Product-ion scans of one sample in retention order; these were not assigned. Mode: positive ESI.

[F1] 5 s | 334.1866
- HIGH, > 25 %: 97.1212	101.0996	113.0418	115.1019	157.0869	167.0940	169.0751	171.0218	316.1967	317.1534
- MID, 5–25 %: 111.0862	149.1153	257.1291	299.0581

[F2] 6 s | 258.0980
- HIGH, > 25 %: 241.1356
- MID, 5–25 %: 181.1640	212.1531	213.1510	223.1810	240.1862
- LOW, ≤ 5 %: 168.1636	173.0805	198.1652	230.1455

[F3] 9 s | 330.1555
- HIGH, > 25 %: 311.9997	313.0731
- MID, 5–25 %: 159.1730	169.0573	186.0016	207.1264	240.1518	253.1234	255.0966	256.1477	270.0902	271.7437	295.1763	302.1557

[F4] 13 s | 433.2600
- HIGH, > 25 %: 320.8791	323.0872	373.1766	415.1573	416.2030
- MID, 5–25 %: 127.1264	275.0897	306.9506	313.2242	375.0067	387.3613	389.0228	396.9111	398.2212

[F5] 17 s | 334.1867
- HIGH, > 25 %: 97.0702	101.0670	113.0794	115.1044	169.1151	171.1684	316.1938	317.0977
- MID, 5–25 %: 109.0944	149.0481	157.1076	167.0855	204.1578	299.1403

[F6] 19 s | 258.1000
- HIGH, > 25 %: 241.2143
- MID, 5–25 %: 197.9816	200.0140	223.1312	240.1403

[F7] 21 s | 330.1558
- HIGH, > 25 %: 313.1650
- MID, 5–25 %: 169.0919	186.0986	207.1950	253.1187	255.2684	256.1260	270.0178	271.1285	272.2633	295.1534	312.1704
- LOW, ≤ 5 %: 284.1926	286.1721

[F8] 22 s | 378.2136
- HIGH, > 25 %: 115.0563	318.0308	319.1166	343.0816	360.2071	361.2100
- MID, 5–25 %: 97.1203	99.1049	123.0518	139.1217	157.1592	290.1166	293.0504	342.2976

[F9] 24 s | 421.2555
- HIGH, > 25 %: 96.9321	123.0808	142.0609	164.9208	176.1358	177.9519	244.9015	273.1580	322.8109	361.1947	366.3520	403.2072

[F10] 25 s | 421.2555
- HIGH, > 25 %: 360.9420	363.1188	403.2699	404.3210
- MID, 5–25 %: 153.1978	193.1523	291.1497	307.2201	333.2961	347.1451	359.1343	375.3921	377.1015	385.2025

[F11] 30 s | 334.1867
- HIGH, > 25 %: 97.1036	99.1383	101.0242	113.0159	115.0554	149.0581	169.1318	171.0919	299.2303	316.2528	317.2029
- MID, 5–25 %: 109.0881	123.1431	167.0913

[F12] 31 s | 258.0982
- HIGH, > 25 %: 241.0950
- MID, 5–25 %: 168.1652	213.1825	223.0732	240.0129
- LOW, ≤ 5 %: 181.1292	198.1553	226.0189

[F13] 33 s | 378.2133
- HIGH, > 25 %: 99.1373	115.1002	318.1606	343.1805	360.1962	361.1715
- MID, 5–25 %: 96.9018	113.1229	123.0718	142.0208	157.1110	185.1111	334.1056	342.1037

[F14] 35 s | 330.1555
- HIGH, > 25 %: 312.2862	313.1152
- MID, 5–25 %: 145.0751	169.0952	186.0565	207.1500	253.2156	256.2170	268.2726	271.1395	272.2028	295.1377	311.2589
- LOW, ≤ 5 %: 270.2578

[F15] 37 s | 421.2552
- HIGH, > 25 %: 361.2183	363.0316	403.1491	404.1680
- MID, 5–25 %: 123.0582	291.1710	293.0049	302.8520	305.1505	309.1268	333.1102	335.8628	337.0419	376.9986

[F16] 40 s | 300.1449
- HIGH, > 25 %: 283.1917	300.1481
- MID, 5–25 %: 282.0802
- LOW, ≤ 5 %: 106.1386	168.0691	212.1725	254.3157	256.2979	257.0640	264.1168	265.2061

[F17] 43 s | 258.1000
- HIGH, > 25 %: 240.2569	241.1195
- MID, 5–25 %: 198.1253	202.1684	213.2460	215.1191	216.1828	223.1238
- LOW, ≤ 5 %: 130.1735	199.0879	230.2729

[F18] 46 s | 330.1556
- HIGH, > 25 %: 313.1346
- MID, 5–25 %: 169.1820	182.9560	186.0802	207.1537	245.0421	253.1563	267.0908	270.1217	270.9664	285.3298	286.9507	295.1308	312.2728

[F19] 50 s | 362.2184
- HIGH, > 25 %: 345.1548
- MID, 5–25 %: 97.1239	99.0500	101.0746	111.0480	113.1204	123.0476	157.1667	181.1268	302.1890	303.2633	319.1114	327.2011	344.2766

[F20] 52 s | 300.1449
- HIGH, > 25 %: 282.3102	283.1643
- MID, 5–25 %: 240.1230	241.2112	254.2032	255.2174	258.1433	264.1552	265.1534
- LOW, ≤ 5 %: 168.1655	179.0472	237.1744	242.3013	272.9810

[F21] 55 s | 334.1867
- HIGH, > 25 %: 97.0497	101.1354	169.1501	170.9893	316.1478	317.0917
- MID, 5–25 %: 99.1059	113.1103	115.0008	123.0842	149.0874	204.0893	257.2206	299.1620

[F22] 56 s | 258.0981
- HIGH, > 25 %: 241.0974
- MID, 5–25 %: 198.1560	213.2399	223.1826	230.1801	240.1541
- LOW, ≤ 5 %: 184.1866	199.0233	200.0365

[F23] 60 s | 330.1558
- HIGH, > 25 %: 313.0918
- MID, 5–25 %: 169.1446	186.0024	187.1330	207.2031	245.0826	253.1764	256.2412	267.2389	270.0891	271.0663	272.0617	284.3010	312.1353

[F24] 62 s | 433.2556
- HIGH, > 25 %: 321.0454	373.1093	375.2009	415.2641	416.3197
- MID, 5–25 %: 127.1356	211.0255	275.2802	289.1334	322.8386	345.2646	359.2003	387.2339	388.9428

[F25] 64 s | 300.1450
- HIGH, > 25 %: 282.2016	283.1429
- MID, 5–25 %: 214.9537	223.1485	240.1544	241.0009	254.2195	265.1495
- LOW, ≤ 5 %: 106.0820	168.0059	237.1915	239.0131	264.1421	271.8670

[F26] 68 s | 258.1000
- HIGH, > 25 %: 240.0772	241.0908
- MID, 5–25 %: 198.9706	199.9490	213.1671	222.8381
- LOW, ≤ 5 %: 183.2147	184.0215	186.1576	198.1620	212.0616

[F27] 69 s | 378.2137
- HIGH, > 25 %: 97.0647	99.0436	123.0807	141.0923	168.8327	249.9004	299.0249	326.0338	360.1118

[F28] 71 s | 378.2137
- HIGH, > 25 %: 360.1755	361.1266
- MID, 5–25 %: 97.1226	111.0965	113.1544	123.1331	139.1339	141.1082	142.0351	291.1182	318.1771	319.2305	336.3784	355.2514

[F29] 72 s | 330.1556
- HIGH, > 25 %: 312.3590	313.2015
- MID, 5–25 %: 169.1725	186.0914	186.9805	207.1692	211.1470	253.1227	267.1702	270.2124	285.1757	286.0559	295.1428
- LOW, ≤ 5 %: 284.2058

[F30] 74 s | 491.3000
- HIGH, > 25 %: 118.0242	123.0804	239.0922	371.1635	411.4877	474.2231

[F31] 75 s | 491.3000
- HIGH, > 25 %: 431.1231	433.1431	473.1427	474.2665
- MID, 5–25 %: 329.0820	361.2592	393.0710	403.2879	432.0670	435.3618	447.3892	455.5399	456.3271	461.7125

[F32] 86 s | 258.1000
- HIGH, > 25 %: 241.1443
- MID, 5–25 %: 212.0504	213.1899	222.1586	223.1197	240.1468
- LOW, ≤ 5 %: 198.9552	216.0314	230.1777

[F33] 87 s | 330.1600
- HIGH, > 25 %: 313.0956
- MID, 5–25 %: 145.0988	169.1528	186.0984	198.0944	207.1870	244.7952	253.1575	270.0549	271.0388	284.0786	285.1920	294.9899	312.2454

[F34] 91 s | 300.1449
- HIGH, > 25 %: 282.0686	283.1798
- MID, 5–25 %: 241.0300	255.3159
- LOW, ≤ 5 %: 213.0961	237.2729	254.2749	264.1200

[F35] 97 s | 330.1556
- HIGH, > 25 %: 312.0012	313.1405
- MID, 5–25 %: 185.1235	186.0431	198.0617	207.1404	242.2854	249.1331	253.0574	270.1644	286.2756	295.2843
- LOW, ≤ 5 %: 271.0423	285.2633

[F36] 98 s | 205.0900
- HIGH, > 25 %: 147.0515	149.1139	159.0780	163.1627	187.2260
- MID, 5–25 %: 119.0430	121.1071	161.0982
- LOW, ≤ 5 %: 163.9169	173.0651	178.1896	187.9900

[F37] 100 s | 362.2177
- HIGH, > 25 %: 344.1678	345.1388
- MID, 5–25 %: 99.0174	101.1306	113.0059	115.0927	141.0723	157.1073	277.0377	302.0447	303.1728	318.1874	327.1619
- LOW, ≤ 5 %: 123.0423

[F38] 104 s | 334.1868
- HIGH, > 25 %: 97.0033	101.0934	109.1413	113.1248	169.1480	171.0850	316.0576	317.1076
- MID, 5–25 %: 99.0976	111.0799	115.1302	141.0924	167.1210	299.0935

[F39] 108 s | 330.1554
- HIGH, > 25 %: 312.2606	313.1531
- MID, 5–25 %: 145.1485	169.1693	186.0482	198.1647	207.2269	253.2892	267.2142	269.8553	272.1348	285.1916	295.1714
- LOW, ≤ 5 %: 213.2541

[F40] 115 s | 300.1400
- HIGH, > 25 %: 283.1344	300.1394
- MID, 5–25 %: 282.2110
- LOW, ≤ 5 %: 155.1398	211.0757	237.1720	241.1679	242.1078	242.9514	254.1142	255.2112	265.2377	268.2650	272.8383

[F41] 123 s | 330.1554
- HIGH, > 25 %: 312.2617	313.1304
- MID, 5–25 %: 169.1300	186.1659	207.1645	245.0412	253.0696	255.2071	256.2164	267.1660	270.2366	271.1348	285.1838	289.0340

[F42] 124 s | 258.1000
- HIGH, > 25 %: 241.0699
- MID, 5–25 %: 198.0685	199.1927	213.2614	217.0132	223.0917
- LOW, ≤ 5 %: 186.0707	200.0951	215.0630

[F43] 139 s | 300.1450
- HIGH, > 25 %: 239.0584	282.1651	283.1691
- MID, 5–25 %: 199.1601	254.0533	264.1935	268.0681
- LOW, ≤ 5 %: 212.2043	240.2405	254.9462	272.2174	281.1552

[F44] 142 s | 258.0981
- HIGH, > 25 %: 240.1585	241.1252
- MID, 5–25 %: 198.1076	213.2616	223.0692
- LOW, ≤ 5 %: 187.1346	201.2164	212.2052	214.2349	216.1208	226.1844	230.2438

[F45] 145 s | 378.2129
- HIGH, > 25 %: 360.2119	361.1608
- MID, 5–25 %: 97.0652	99.1182	113.0970	115.0151	123.1641	138.9115	141.0657	248.1578	318.1956	334.1987	337.1461	343.2564

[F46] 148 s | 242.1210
- HIGH, > 25 %: 182.0893	224.1010	225.1260
- MID, 5–25 %: 123.1227	157.0509	169.1883	172.1231	183.1791	184.1189	196.0753	198.2401	200.2379	206.1501	210.1239

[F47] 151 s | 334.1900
- HIGH, > 25 %: 97.0647	99.0438	101.0594	109.0653	113.0601	115.0753	128.9537	131.0704	164.9215	169.0871	274.9117
- MID, 5–25 %: 98.1143	125.0600	316.1870

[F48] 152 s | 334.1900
- HIGH, > 25 %: 97.0903	101.1276	113.0528	115.0449	149.1574	171.1565	316.1489	317.2106
- MID, 5–25 %: 99.1067	111.0856	123.1121	167.2031	169.1061	299.1537

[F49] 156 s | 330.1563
- HIGH, > 25 %: 312.2000	313.1202
- MID, 5–25 %: 186.0640	244.9455	248.0385	248.9646	253.1203	263.1193	272.2400	284.2631	286.2289	295.1694	298.1533	299.1575

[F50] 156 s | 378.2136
- HIGH, > 25 %: 128.9538	234.9174
- MID, 5–25 %: 97.0648	99.0440	106.9342	130.9781	166.0955	176.1791	180.1569	248.0797	351.9433

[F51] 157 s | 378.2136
- HIGH, > 25 %: 97.0905	99.1030	113.1426	123.0768	248.2186	289.9027	292.9723	334.0772	343.1654	360.1576	361.1452
- MID, 5–25 %: 296.0396	296.9748	318.2285

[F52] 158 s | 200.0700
- HIGH, > 25 %: 182.1151	183.0797
- MID, 5–25 %: 98.1043	111.1356	123.0866	135.9942	140.1842	153.0424	154.1989	156.1034	157.1141	158.0071	164.2041	168.0482

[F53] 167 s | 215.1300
- HIGH, > 25 %: 197.2341
- MID, 5–25 %: 95.0047	97.1259	141.1049	155.0682	169.2117	173.1366	179.1287	183.2296	187.1480	198.1770
- LOW, ≤ 5 %: 57.0112	137.1167	157.0397

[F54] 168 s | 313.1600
- HIGH, > 25 %: 181.0190	255.2037	267.1976	295.1901
- MID, 5–25 %: 183.1692	195.1667	225.2632	231.0764	239.1982	253.2708	269.0264	271.1801	277.2264	281.2354

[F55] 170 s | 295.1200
- HIGH, > 25 %: 277.1634
- MID, 5–25 %: 123.1499	137.1368	179.1693	181.1635	194.9868	207.1059	217.2079	221.2820	235.1889	237.0945	249.2722	251.2113	259.0647

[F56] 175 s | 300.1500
- HIGH, > 25 %: 282.0971	283.1593
- MID, 5–25 %: 156.0976	203.1649	215.1504	237.1167	241.0755	242.0658	254.3029
- LOW, ≤ 5 %: 240.2134	259.0197	264.1723	265.1104	268.2023

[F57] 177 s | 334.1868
- HIGH, > 25 %: 101.0395	113.1282	169.0958	171.0721	316.2762	317.1241
- MID, 5–25 %: 97.1223	99.0626	115.1091	123.1315	157.0870	167.1403	257.2573	299.1048

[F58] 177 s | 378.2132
- HIGH, > 25 %: 99.0439	115.0750	123.0809	141.0913	207.8255	229.1848	246.8817	296.9578	346.6914	360.1110

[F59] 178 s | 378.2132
- HIGH, > 25 %: 99.0637	318.1273	360.1809	361.1160
- MID, 5–25 %: 97.1343	111.0188	113.0958	115.0297	123.0589	141.1807	155.0692	335.1247	342.2298	343.1689

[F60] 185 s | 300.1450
- HIGH, > 25 %: 282.0931	283.0803
- MID, 5–25 %: 240.2204	242.0491	254.1848	257.9561	264.2697	265.2137
- LOW, ≤ 5 %: 84.1118	168.0873	175.1256	203.1952	239.1389	255.2037

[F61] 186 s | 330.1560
- HIGH, > 25 %: 312.2214	313.1717
- MID, 5–25 %: 169.1055	186.1224	207.1436	213.2479	253.1027	256.1508	267.1780	270.3040	272.1088	277.1859	295.1140	298.2049

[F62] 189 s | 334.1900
- HIGH, > 25 %: 97.0831	101.0487	113.0562	169.0331	171.0153	316.2495	317.1989
- MID, 5–25 %: 99.0976	109.0580	115.0039	123.0045	149.0888	271.2481	299.1687

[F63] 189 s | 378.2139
- HIGH, > 25 %: 97.0646	99.0442	109.8711	113.0597	115.0758	123.0810	127.8888	141.0910	247.0404	274.8745	296.9585

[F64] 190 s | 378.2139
- HIGH, > 25 %: 360.2420	361.1542
- MID, 5–25 %: 97.1118	111.1191	113.1091	115.0652	137.0516	141.1197	156.1968	157.1295	319.1021	329.1689	337.1862	343.3728

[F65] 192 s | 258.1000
- HIGH, > 25 %: 241.1037
- MID, 5–25 %: 199.1385	200.2161	212.1652	213.2610	223.0159	240.2631
- LOW, ≤ 5 %: 169.1185	183.9763	202.0599	226.1986

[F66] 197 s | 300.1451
- HIGH, > 25 %: 282.1181	283.0967
- MID, 5–25 %: 168.1022	239.8748	240.9267	242.9037	255.1069
- LOW, ≤ 5 %: 161.1196	211.2271	212.1095	223.1091	238.9690	244.2295	265.2328

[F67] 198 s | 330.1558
- HIGH, > 25 %: 312.0928	313.1196
- MID, 5–25 %: 169.1752	185.8205	207.1657	253.1056	267.1978	270.1306	271.0178	285.0901	295.2208	311.3798
- LOW, ≤ 5 %: 284.2040	288.7687

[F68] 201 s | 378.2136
- HIGH, > 25 %: 90.8820	92.9548	97.0645	98.9443	99.0434	99.1312	103.0317	113.0597	141.0939	174.9356	262.0188	262.0396	271.9664

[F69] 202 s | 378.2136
- HIGH, > 25 %: 99.1283	337.1745	343.2279	360.3744	361.2185
- MID, 5–25 %: 113.0842	141.0723	157.0936	248.0692	318.0462	319.2887	320.2623	334.1211	351.1548

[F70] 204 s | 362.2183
- HIGH, > 25 %: 327.2084	344.0866	345.1431
- MID, 5–25 %: 99.0788	101.1243	113.0988	115.1404	157.1698	217.2012	301.3295	302.1175	303.1048	305.1597	319.1178

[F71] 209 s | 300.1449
- HIGH, > 25 %: 282.0871	283.1675
- MID, 5–25 %: 198.2003	240.1072	241.2348	242.0670	254.2666	264.2892	265.1935
- LOW, ≤ 5 %: 237.0586	244.2915	246.1711	255.3215	259.0546

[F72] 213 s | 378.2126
- HIGH, > 25 %: 97.0648	99.0436	113.0591	115.0748	123.0805	128.9535	141.0912	168.8512	183.9091	197.8098	259.9789	272.2788	360.1128	360.2443

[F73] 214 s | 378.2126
- HIGH, > 25 %: 99.0819	101.1097	318.2850	360.2323	361.1514
- MID, 5–25 %: 111.0788	115.0478	123.0779	248.2797	293.0241	315.2726	319.3695	334.1198	343.2616

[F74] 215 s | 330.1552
- HIGH, > 25 %: 270.1873	312.2783	313.1241
- MID, 5–25 %: 169.1290	186.0958	207.0991	253.1098	254.0480	255.0956	256.1443	267.1536	272.1783	295.2338	311.3393

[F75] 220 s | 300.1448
- HIGH, > 25 %: 282.3427	283.0791
- MID, 5–25 %: 123.1411	168.0177	211.9966	226.2338	237.2477	240.2344	241.1335	254.1698	264.1609	265.2201	268.1110	281.3326

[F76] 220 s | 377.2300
- HIGH, > 25 %: 235.0638	261.0434	279.0535	359.2638
- MID, 5–25 %: 95.9861	109.1013	195.0431	217.0558	219.0227	296.8687	297.8844	321.0667	331.0853	359.1935

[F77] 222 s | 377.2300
- HIGH, > 25 %: 316.9865	319.1185	359.1706	360.2495
- MID, 5–25 %: 247.1193	261.2788	277.3451	289.2524	303.1019	305.2981	331.1349	333.0485	341.1888	342.2726

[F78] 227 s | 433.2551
- HIGH, > 25 %: 321.0290	323.0180	373.1189	375.0374	415.2857	416.2406
- MID, 5–25 %: 139.0420	141.1797	275.1572	289.1716	307.2155	359.2437	374.1598	397.1410

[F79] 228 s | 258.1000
- HIGH, > 25 %: 240.0658	241.1347
- MID, 5–25 %: 198.2149	213.1304	223.1779	226.2776

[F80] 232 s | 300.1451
- HIGH, > 25 %: 282.1216	283.1155
- MID, 5–25 %: 215.0533	240.7829	241.9719	254.2463	255.2494	265.2658	272.1783
- LOW, ≤ 5 %: 168.1266	205.2354	212.1580	264.2289	271.1393

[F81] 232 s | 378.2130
- HIGH, > 25 %: 97.0647	99.0436	101.0597	113.0605	115.0754	193.8383	194.0864	209.2557	261.0461	262.0466	266.1582	280.0555	308.1116	360.2824

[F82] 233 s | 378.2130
- HIGH, > 25 %: 98.9967	317.9323	355.3194	360.0916	361.1514
- MID, 5–25 %: 101.0558	113.0332	115.0596	141.1355	157.1322	248.2236	332.2828	342.2571	343.1083

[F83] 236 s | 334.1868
- HIGH, > 25 %: 97.0767	101.1209	109.0866	113.1273	115.0735	149.1237	169.1539	171.0219	316.1343	317.1411
- MID, 5–25 %: 131.1617	157.0618	167.1308	299.1813

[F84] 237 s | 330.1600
- HIGH, > 25 %: 270.1824	312.1794	313.1241
- MID, 5–25 %: 169.1475	186.1062	207.1535	253.0778	254.0975	258.0798	268.3177	272.2683	284.0509	285.2200	295.2219

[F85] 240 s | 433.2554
- HIGH, > 25 %: 141.1161	320.8940	373.1262	374.9917	415.1717	416.1749
- MID, 5–25 %: 288.9445	322.9195	335.0224	345.2414	388.9644	397.1388	398.1535	403.1399

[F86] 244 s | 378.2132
- HIGH, > 25 %: 90.1025	97.0647	99.0442	141.0908	147.8762	170.9903	214.1831	254.1092	280.0495

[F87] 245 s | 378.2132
- HIGH, > 25 %: 157.0270	248.1980	334.1960	337.1762	343.2345	360.1851	361.0751
- MID, 5–25 %: 99.1052	113.1456	141.1592	315.0247	319.1115	320.0677	335.0891

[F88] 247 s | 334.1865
- HIGH, > 25 %: 101.0072	109.0783	113.1437	115.0500	169.1521	171.1748	316.2890	317.1104
- MID, 5–25 %: 99.0585	111.1278	149.1007	157.0877	204.2061	299.2366

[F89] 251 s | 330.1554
- HIGH, > 25 %: 270.1569	313.2169
- MID, 5–25 %: 186.0890	207.0829	253.1627	256.0822	267.2231	271.2100	285.1299	294.2850	295.1750	312.1285
- LOW, ≤ 5 %: 187.2251	268.2954

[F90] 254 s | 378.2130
- HIGH, > 25 %: 97.0652	99.0441	101.0593	113.0590	115.0753	141.0912	179.0370	179.2244	235.2643	240.8211	262.0472	327.1149	360.2124	360.2755

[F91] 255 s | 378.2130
- HIGH, > 25 %: 97.0756	99.0236	113.0670	115.0609	318.1339	360.1159	361.1884
- MID, 5–25 %: 111.0620	123.1440	157.1927	248.1963	337.1176	342.1417	343.2133

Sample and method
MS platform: LTQ Velos ETD
Run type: blank
Method: lipidomics LC-MS/MS positive mode
Dataset: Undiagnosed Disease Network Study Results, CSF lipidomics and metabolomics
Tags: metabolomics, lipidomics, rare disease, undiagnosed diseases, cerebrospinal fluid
